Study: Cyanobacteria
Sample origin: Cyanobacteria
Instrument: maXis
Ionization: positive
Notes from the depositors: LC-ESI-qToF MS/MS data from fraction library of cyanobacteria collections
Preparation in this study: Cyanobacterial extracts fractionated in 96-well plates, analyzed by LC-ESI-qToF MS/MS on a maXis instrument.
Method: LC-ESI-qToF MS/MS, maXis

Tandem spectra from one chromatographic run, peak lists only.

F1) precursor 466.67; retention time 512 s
79.69; 4
158.99; 5
201.15; 4
214.25; 4
219.09; 5
226.95; 11
242.28; 5
246.95; 5
262.92; 5
283.66; 4
294.94; 5
298.38; 4
328.86; 5
353.26; 4
355.11; 4
356.90; 4
356.97; 4
357.22; 4
364.38; 5
373.18; 5
392.24; 5
397.65; 5
415.35; 4
422.85; 5
463.81; 4
466.31; 8
466.53; 100
466.82; 13

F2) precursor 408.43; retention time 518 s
106.98; 8
122.25; 8
133.09; 8
136.09; 7
150.09; 10
151.09; 6
152.03; 6
164.11; 7
178.12; 7
178.65; 6
191.14; 6
201.12; 7
206.15; 8
207.16; 7
221.17; 75
222.18; 9
236.16; 24
244.22; 6
250.18; 100
251.18; 18
266.17; 43
288.92; 6
294.88; 6
362.29; 10
363.32; 7
406.22; 7
406.29; 27
408.38; 6

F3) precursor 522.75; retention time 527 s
193.06; 8
223.13; 6
226.94; 8
270.32; 7
310.17; 7
320.86; 5
334.86; 8
385.17; 6
388.86; 8
389.87; 6
390.26; 7
390.89; 6
405.85; 6
408.21; 7
439.16; 7
462.14; 6
472.85; 6
476.19; 6
516.79; 7
519.28; 6
519.36; 8
520.30; 7
520.58; 7
522.59; 100

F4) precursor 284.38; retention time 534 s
61.37; 2
113.06; 3
116.11; 4
133.10; 2
135.89; 2
137.13; 2
150.78; 2
155.10; 3
156.78; 3
157.54; 2
164.32; 4
179.82; 2
184.88; 3
191.42; 3
226.22; 3
231.21; 4
235.94; 2
245.99; 3
246.53; 3
247.25; 4
251.20; 2
252.02; 3
261.22; 2
268.30; 5
280.54; 3
282.28; 4
284.25; 2
284.29; 100

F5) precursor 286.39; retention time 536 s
56.10; 5
58.04; 5
67.02; 4
76.78; 4
130.91; 5
133.89; 4
137.55; 5
163.57; 4
170.15; 4
170.71; 6
195.50; 6
198.24; 5
204.65; 5
216.92; 4
220.93; 9
228.15; 4
248.92; 4
252.24; 5
259.13; 5
261.90; 5
266.29; 5
268.29; 4
274.92; 5
283.82; 5
284.29; 76
286.18; 6
286.31; 100
286.36; 5

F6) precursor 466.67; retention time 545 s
61.51; 2
128.95; 3
184.90; 2
213.10; 2
214.25; 3
215.54; 2
222.89; 2
226.96; 3
230.93; 2
242.29; 3
262.93; 3
271.32; 2
313.27; 2
324.85; 3
327.57; 2
332.43; 2
399.87; 2
400.99; 2
421.18; 3
422.07; 2
430.94; 3
449.15; 2
466.32; 10
466.42; 2
466.53; 100
466.60; 6
466.81; 4
467.00; 2

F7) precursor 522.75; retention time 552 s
102.27; 6
142.00; 7
175.75; 6
184.90; 7
220.94; 8
252.88; 6
270.32; 7
320.87; 7
323.87; 6
370.73; 7
378.13; 6
388.84; 7
438.17; 6
454.16; 7
497.77; 6
522.60; 100

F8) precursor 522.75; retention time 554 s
184.89; 11
218.04; 7
237.21; 5
270.31; 15
288.92; 5
294.31; 5
306.87; 5
317.17; 6
388.85; 4
423.37; 5
456.31; 5
492.87; 6
502.34; 5
518.05; 6
520.56; 3
522.60; 100
522.79; 6

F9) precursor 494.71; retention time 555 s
130.98; 8
158.96; 17
198.97; 9
226.95; 37
270.32; 7
287.97; 7
288.92; 32
311.19; 7
351.52; 7
357.16; 11
362.93; 20
372.00; 7
381.30; 14
385.23; 10
386.23; 8
424.95; 10
459.30; 9
468.83; 7
475.33; 7
486.91; 8
491.38; 7
492.50; 8
492.55; 7
494.44; 7
494.49; 7
494.56; 100
494.65; 9
494.98; 9

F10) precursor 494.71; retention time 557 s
58.41; 8
79.42; 8
135.05; 8
158.96; 9
179.08; 8
220.93; 13
225.85; 8
226.95; 45
280.90; 8
288.92; 29
291.95; 8
356.90; 11
361.54; 8
381.29; 8
382.84; 8
387.24; 8
401.23; 8
415.24; 8
424.97; 9
462.86; 11
470.11; 11
490.81; 8
492.28; 14
492.40; 8
492.56; 24
494.31; 8
494.56; 100
494.65; 17

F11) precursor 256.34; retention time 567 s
129.90; 6
131.63; 4
141.09; 4
155.31; 4
157.16; 4
158.96; 4
167.14; 4
167.92; 4
168.30; 5
186.18; 4
187.08; 5
197.15; 4
208.02; 5
210.51; 5
215.89; 5
217.86; 6
231.04; 5
233.05; 5
234.42; 6
237.19; 4
240.08; 4
243.57; 4
243.60; 8
251.95; 5
256.07; 4
256.26; 100
256.56; 4
256.65; 5

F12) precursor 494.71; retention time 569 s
158.97; 12
187.67; 7
219.17; 47
220.17; 6
226.95; 53
242.29; 6
259.27; 7
261.10; 5
288.92; 25
323.19; 6
329.13; 6
330.90; 6
336.95; 5
356.92; 6
362.92; 6
365.15; 6
380.99; 6
404.05; 6
413.23; 7
424.89; 5
433.23; 8
434.90; 6
437.13; 6
437.28; 7
442.87; 6
492.54; 16
492.69; 6
494.56; 100

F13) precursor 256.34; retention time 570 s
63.49; 4
98.79; 5
102.01; 3
121.26; 5
125.13; 4
155.19; 3
157.08; 5
161.04; 4
161.99; 4
162.80; 4
178.89; 5
211.11; 3
221.15; 5
223.13; 3
223.66; 4
225.86; 4
232.01; 4
233.90; 5
242.14; 4
244.45; 4
250.82; 4
256.26; 100
256.30; 8

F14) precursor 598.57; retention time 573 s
225.22; 7
226.95; 8
264.92; 10
265.25; 7
276.67; 10
282.27; 8
307.81; 7
400.99; 8
430.92; 7
450.83; 9
506.55; 9
527.40; 9
529.98; 7
531.38; 12
556.90; 8
576.91; 7
577.53; 8
595.39; 9
595.91; 15
596.40; 8
596.43; 17
598.40; 100
598.54; 5
598.63; 9
598.90; 57

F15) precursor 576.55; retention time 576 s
52.77; 10
177.13; 6
207.10; 8
238.10; 6
255.14; 7
256.92; 7
276.15; 9
277.18; 6
289.92; 7
306.90; 7
362.28; 8
371.16; 9
393.25; 6
419.23; 6
565.91; 8
573.39; 6
573.43; 8
573.86; 8
573.91; 12
574.40; 14
574.92; 6
576.38; 100
576.62; 7
576.89; 73

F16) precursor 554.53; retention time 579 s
200.95; 3
214.15; 3
226.95; 6
232.13; 4
244.21; 3
265.17; 4
280.89; 5
284.92; 3
287.18; 3
313.26; 3
352.90; 3
377.21; 4
386.78; 3
418.86; 4
422.87; 3
424.31; 4
482.78; 3
486.01; 4
506.34; 4
524.37; 3
531.35; 4
551.33; 3
551.49; 4
551.90; 6
552.35; 3
552.39; 9
554.37; 100
554.87; 71

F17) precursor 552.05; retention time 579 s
133.08; 54
173.15; 59
194.27; 52
200.95; 64
243.17; 74
277.18; 64
288.96; 54
323.02; 64
408.23; 59
416.86; 100
417.24; 54
424.38; 58
433.19; 55
439.24; 51
468.80; 52
534.45; 59
549.43; 59
549.50; 55
550.33; 72
550.45; 55
550.49; 81
551.68; 59
551.90; 38
552.40; 90

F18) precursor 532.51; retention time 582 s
226.95; 12
228.95; 3
255.15; 3
262.92; 3
277.21; 4
283.30; 3
362.94; 3
380.28; 3
395.23; 3
395.73; 3
400.80; 3
402.85; 3
465.13; 3
488.79; 3
491.85; 3
497.39; 3
521.36; 7
521.86; 3
529.36; 3
529.83; 3
529.89; 3
530.36; 5
532.26; 4
532.36; 100
532.43; 3
532.48; 3
532.72; 6
532.86; 61

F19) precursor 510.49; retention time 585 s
210.63; 9
215.08; 9
220.94; 7
320.86; 7
373.16; 7
385.36; 7
397.23; 6
413.27; 6
430.91; 6
442.86; 8
443.30; 6
451.79; 9
453.74; 6
465.58; 6
479.04; 6
481.83; 6
489.82; 7
499.86; 7
500.35; 6
504.30; 6
508.54; 11
508.58; 12
508.86; 7
510.29; 6
510.34; 100
510.41; 9
510.56; 6
510.84; 44

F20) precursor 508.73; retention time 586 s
133.09; 28
158.97; 29
177.70; 29
181.84; 35
232.13; 31
276.67; 34
373.22; 32
385.36; 27
420.23; 27
446.90; 24
456.84; 23
490.55; 23
505.36; 18
505.81; 32
506.53; 22
508.54; 46
508.58; 100

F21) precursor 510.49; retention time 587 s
158.97; 3
225.15; 3
226.95; 3
260.89; 4
319.20; 3
342.36; 3
365.25; 3
372.16; 3
373.21; 6
374.88; 4
375.06; 3
377.89; 3
378.90; 3
397.23; 5
402.79; 3
413.84; 3
471.33; 3
481.49; 3
499.35; 9
499.85; 4
500.35; 3
507.87; 9
508.35; 6
508.58; 17
508.83; 3
510.35; 100
510.57; 9
510.85; 57

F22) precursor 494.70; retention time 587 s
194.30; 5
212.98; 6
226.95; 13
236.23; 7
242.84; 7
243.29; 7
257.07; 5
263.12; 5
271.32; 5
294.93; 7
358.14; 6
380.18; 6
418.71; 6
428.13; 7
437.28; 5
453.33; 5
492.53; 5
492.57; 8
492.66; 6
493.18; 6
494.56; 100
494.80; 5
495.07; 5

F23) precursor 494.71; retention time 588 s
113.00; 6
133.09; 4
198.31; 5
223.15; 4
226.95; 17
231.05; 5
243.17; 4
274.81; 4
284.29; 5
314.24; 5
362.93; 8
365.27; 5
369.06; 4
372.17; 4
385.17; 5
397.24; 4
398.25; 5
430.91; 4
434.32; 5
439.17; 5
451.36; 6
463.31; 6
469.80; 5
470.62; 5
491.36; 4
492.54; 15
494.56; 100
494.84; 5

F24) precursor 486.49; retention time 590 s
148.72; 84
177.11; 62
239.93; 80
314.28; 79
336.26; 91
351.19; 80
352.21; 82
353.84; 70
390.19; 62
420.91; 100
442.32; 66
447.04; 80
455.33; 82
470.85; 71
484.83; 71
486.47; 73

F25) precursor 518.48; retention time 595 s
141.05; 36
147.12; 40
158.96; 43
226.95; 100
235.13; 41
251.01; 35
262.92; 38
270.31; 56
285.93; 32
357.15; 34
362.92; 36
368.18; 42
378.32; 34
385.18; 32
407.31; 31
481.75; 39
514.89; 39
515.35; 53
516.28; 34
516.36; 62
516.51; 86
516.55; 37
518.33; 28
518.39; 47
518.51; 34
518.84; 39

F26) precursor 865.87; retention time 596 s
158.96; 15
200.96; 8
226.37; 9
226.95; 42
235.06; 11
252.90; 8
281.24; 9
294.93; 10
294.98; 8
320.86; 9
346.16; 9
362.93; 10
391.24; 8
430.81; 8
430.92; 20
437.15; 9
498.89; 17
504.30; 8
593.37; 8
702.85; 10
706.66; 9
729.78; 8
843.45; 8
852.84; 8
863.59; 12
863.80; 8
865.62; 100
866.02; 8

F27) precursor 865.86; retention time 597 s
226.95; 18
269.98; 10
320.86; 11
329.23; 11
332.31; 11
371.17; 11
388.86; 9
421.34; 11
424.89; 9
430.91; 24
442.87; 9
455.21; 9
499.90; 9
515.88; 9
563.56; 9
564.89; 10
566.88; 19
592.82; 16
660.80; 14
728.78; 9
729.84; 9
768.76; 9
779.45; 9
796.87; 10
809.78; 11
863.04; 11
865.62; 100
865.80; 9

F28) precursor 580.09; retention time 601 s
158.97; 60
173.15; 47
214.66; 62
226.95; 79
233.12; 43
242.93; 71
243.18; 100
298.92; 52
306.94; 49
311.29; 52
362.93; 45
375.89; 41
378.90; 51
442.87; 43
443.85; 54
444.87; 48
447.92; 61
489.36; 62
527.47; 56
534.84; 47
576.90; 47
577.40; 45
577.86; 54
579.93; 44
580.04; 54

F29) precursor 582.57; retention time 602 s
125.10; 2
158.97; 2
226.95; 4
227.48; 2
239.93; 2
242.94; 3
271.14; 2
294.96; 2
302.21; 3
306.89; 2
311.22; 3
379.91; 2
446.89; 4
447.91; 5
489.31; 2
489.50; 3
519.05; 2
543.16; 2
548.34; 2
571.74; 2
572.84; 2
579.92; 5
580.39; 2
582.26; 3
582.31; 2
582.40; 100
582.49; 2
582.90; 65

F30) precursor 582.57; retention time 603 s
158.97; 6
219.10; 5
226.95; 5
231.20; 4
235.12; 5
242.92; 5
252.88; 4
297.69; 4
300.99; 5
310.85; 4
311.92; 4
314.38; 4
362.93; 4
374.87; 6
381.90; 4
385.30; 5
422.79; 4
429.90; 5
430.91; 4
504.98; 5
515.79; 6
579.90; 4
580.42; 6
582.26; 5
582.30; 9
582.40; 100
582.58; 4
582.90; 65

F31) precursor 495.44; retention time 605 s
86.60; 1
113.94; 1
149.13; 1
158.96; 3
226.95; 16
227.96; 1
271.33; 2
288.92; 2
290.14; 1
294.94; 2
297.99; 1
344.06; 1
350.07; 2
351.47; 1
362.93; 6
429.10; 1
430.91; 2
455.15; 1
460.30; 1
469.92; 1
470.94; 1
486.85; 1
492.55; 2
493.21; 2
493.55; 2
495.09; 1
495.30; 100
495.57; 13

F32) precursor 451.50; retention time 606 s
59.90; 6
170.03; 5
170.97; 6
259.24; 8
318.87; 6
342.23; 7
349.21; 6
359.23; 6
371.17; 7
413.26; 9
414.27; 8
451.21; 8
451.38; 100

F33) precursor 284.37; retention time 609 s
92.55; 2
92.81; 2
97.35; 2
102.61; 2
134.09; 2
141.12; 2
143.90; 2
156.29; 3
159.96; 2
160.98; 2
166.51; 3
169.19; 2
171.14; 2
183.17; 2
185.08; 2
225.18; 2
230.95; 2
239.50; 2
261.90; 2
264.90; 2
265.29; 2
266.28; 3
267.39; 2
268.30; 2
284.24; 2
284.26; 5
284.29; 100
284.34; 2

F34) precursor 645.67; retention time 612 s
158.96; 8
226.95; 16
238.91; 11
242.93; 10
275.16; 8
286.95; 8
323.14; 8
368.97; 8
371.16; 8
378.94; 10
392.92; 8
418.84; 8
439.15; 8
442.87; 19
445.86; 11
446.89; 8
498.93; 8
571.73; 8
580.82; 8
592.83; 10
613.38; 8
623.51; 8
642.40; 9
643.11; 8
643.42; 10
643.51; 9
645.43; 12
645.49; 100

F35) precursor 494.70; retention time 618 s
76.27; 4
111.12; 3
115.69; 4
150.93; 3
156.95; 5
158.96; 11
175.12; 3
175.96; 3
226.95; 20
260.89; 3
270.32; 5
288.92; 4
294.93; 5
357.15; 5
362.93; 4
373.22; 4
386.23; 3
424.90; 3
430.91; 3
471.80; 3
472.81; 6
473.32; 4
474.66; 3
489.80; 6
492.55; 10
492.92; 4
493.19; 3
494.56; 100

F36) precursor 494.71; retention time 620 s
156.99; 5
158.96; 10
226.95; 22
228.24; 6
270.31; 9
271.31; 5
288.92; 7
294.94; 6
303.27; 5
312.90; 6
330.88; 6
354.79; 4
362.92; 9
376.77; 4
380.33; 4
424.90; 5
428.29; 6
447.56; 6
460.29; 4
466.79; 6
469.81; 5
471.80; 5
489.82; 7
491.29; 5
492.55; 15
492.69; 6
494.56; 100
494.67; 4

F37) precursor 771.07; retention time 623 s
158.96; 20
173.96; 8
226.95; 100
263.13; 8
278.06; 8
294.94; 14
297.86; 7
318.22; 8
332.47; 7
353.01; 7
377.18; 7
386.82; 7
430.92; 30
431.92; 9
432.87; 9
447.89; 8
483.30; 7
497.71; 8
498.90; 55
499.69; 8
499.91; 19
501.29; 7
566.89; 20
598.90; 9
634.87; 20
636.41; 7
689.91; 8
702.86; 10

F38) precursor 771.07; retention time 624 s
155.06; 10
158.96; 22
160.64; 11
175.13; 11
198.75; 10
200.57; 10
226.95; 100
227.95; 17
235.11; 10
281.23; 10
283.20; 11
294.94; 16
362.92; 36
409.33; 10
429.71; 10
430.91; 40
431.92; 14
435.34; 10
447.84; 10
492.42; 10
498.90; 78
499.90; 21
566.89; 42
583.25; 11
634.88; 39
702.86; 12
768.63; 10
770.85; 14

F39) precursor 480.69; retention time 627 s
65.03; 3
97.10; 3
156.85; 2
171.01; 2
210.20; 3
216.92; 3
226.96; 4
230.28; 2
243.28; 3
268.86; 3
270.27; 3
278.20; 3
307.19; 3
366.65; 3
369.81; 2
371.16; 3
387.46; 3
400.20; 3
411.11; 4
413.04; 2
427.61; 3
438.76; 3
442.33; 3
458.31; 2
474.30; 3
478.52; 3
480.55; 100
480.65; 3

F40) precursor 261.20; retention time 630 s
105.95; 7
112.28; 9
162.08; 7
178.99; 17
186.09; 9
190.98; 9
200.28; 6
243.89; 9
245.89; 10
259.02; 7
259.08; 7
259.14; 8
259.25; 8
259.28; 14
261.13; 100
261.21; 5

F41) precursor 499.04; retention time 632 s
90.98; 11
126.06; 6
158.96; 28
163.66; 7
184.89; 23
226.95; 100
227.00; 6
227.95; 9
229.61; 6
252.88; 7
277.11; 6
294.94; 12
295.95; 8
320.87; 15
360.32; 6
362.92; 21
388.85; 7
430.92; 19
432.92; 6
449.77; 6
455.34; 7
495.36; 7
495.56; 6
495.84; 8
496.30; 6
496.57; 7
496.84; 8
499.36; 8

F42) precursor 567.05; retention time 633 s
133.75; 5
148.37; 4
156.31; 4
158.96; 23
159.97; 5
162.84; 5
201.09; 5
226.95; 63
228.14; 5
246.11; 4
294.94; 36
331.25; 5
362.93; 100
363.93; 5
364.93; 8
387.95; 4
406.84; 5
430.91; 53
431.91; 7
432.85; 5
432.92; 5
437.27; 5
498.90; 8
501.21; 4
511.28; 5
526.46; 5
565.37; 5
567.11; 5

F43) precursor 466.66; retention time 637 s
169.19; 5
173.12; 4
184.88; 4
200.21; 3
226.95; 4
331.73; 4
336.82; 4
352.81; 4
360.53; 3
362.93; 4
369.13; 4
378.29; 4
382.22; 4
387.74; 5
394.09; 5
424.45; 5
425.12; 5
466.32; 12
466.44; 3
466.53; 100

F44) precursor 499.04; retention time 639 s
67.63; 8
112.07; 6
158.96; 19
177.11; 6
181.98; 7
184.88; 6
225.14; 6
226.91; 7
226.95; 100
227.95; 13
228.19; 6
252.87; 12
262.11; 7
292.96; 8
320.86; 10
361.24; 6
362.59; 6
362.97; 6
365.05; 6
386.86; 7
430.92; 6
481.23; 6
495.57; 6
496.32; 7
496.57; 23
497.29; 10
497.35; 9
499.37; 7

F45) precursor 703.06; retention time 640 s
60.84; 5
158.96; 22
226.95; 49
252.88; 8
262.13; 5
294.93; 22
347.18; 5
362.92; 24
363.93; 9
364.93; 5
424.91; 5
430.91; 100
431.91; 20
432.92; 8
466.52; 5
498.90; 17
500.92; 5
516.54; 4
540.90; 5
565.12; 5
566.89; 25
634.87; 6
637.89; 5
656.54; 5
672.43; 5
698.98; 5
701.39; 8
702.87; 5

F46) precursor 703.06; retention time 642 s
88.90; 5
158.96; 12
208.75; 5
214.03; 5
226.95; 70
226.98; 5
227.95; 6
228.08; 6
256.91; 4
294.86; 5
294.94; 8
362.92; 27
371.16; 5
423.21; 5
428.94; 4
430.91; 100
431.91; 16
498.90; 15
500.92; 6
513.78; 5
566.89; 38
567.89; 6
608.89; 5
617.36; 5
634.87; 7
674.68; 5
700.56; 6
702.87; 12

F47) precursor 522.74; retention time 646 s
158.96; 1
184.89; 2
185.89; 1
226.95; 2
252.87; 1
254.27; 1
256.26; 1
270.31; 3
306.91; 1
320.86; 3
331.99; 1
388.86; 1
405.85; 1
413.30; 1
438.99; 1
442.13; 1
466.48; 1
471.01; 1
478.15; 1
485.58; 1
485.80; 1
518.69; 1
518.99; 1
519.33; 1
519.55; 1
520.32; 1
522.60; 100
522.95; 1

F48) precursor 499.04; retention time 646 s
69.08; 6
97.32; 7
150.61; 5
158.96; 34
163.04; 6
182.89; 6
184.89; 6
197.15; 6
207.09; 5
226.95; 100
227.95; 5
254.28; 5
257.27; 5
294.93; 13
362.92; 28
362.99; 6
363.92; 6
388.85; 11
404.92; 5
430.92; 5
439.28; 6
465.51; 5
494.56; 6
495.56; 8
496.32; 12
496.58; 7
499.28; 7
499.32; 5

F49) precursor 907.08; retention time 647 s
76.75; 10
128.66; 9
158.96; 16
226.95; 100
294.93; 10
295.93; 8
309.21; 8
352.90; 8
362.93; 24
363.00; 11
370.11; 9
430.91; 15
438.15; 9
473.88; 8
498.89; 10
538.29; 9
566.89; 10
567.89; 8
629.26; 8
634.87; 32
665.21; 8
673.46; 8
702.86; 28
737.17; 8
737.49; 9
770.85; 10
896.49; 8
904.70; 8

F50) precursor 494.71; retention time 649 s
135.00; 4
158.97; 8
184.89; 4
185.13; 4
200.86; 4
203.60; 4
213.60; 4
224.17; 5
226.26; 4
226.95; 37
240.27; 4
242.29; 4
271.33; 5
273.01; 4
349.76; 6
357.15; 6
362.92; 12
425.15; 4
450.38; 4
484.56; 4
486.12; 4
489.80; 7
492.55; 16
492.80; 4
493.09; 5
494.52; 6
494.57; 100
494.70; 4

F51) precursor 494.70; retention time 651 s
115.11; 2
147.99; 2
158.96; 5
174.94; 2
226.16; 2
226.95; 30
227.96; 2
243.94; 2
270.31; 2
271.28; 2
273.60; 2
294.93; 3
329.27; 2
359.31; 2
359.34; 2
362.93; 8
374.92; 2
381.31; 3
388.79; 2
425.13; 3
430.91; 2
435.23; 2
454.77; 2
455.36; 2
459.77; 2
461.27; 2
492.55; 5
494.56; 100
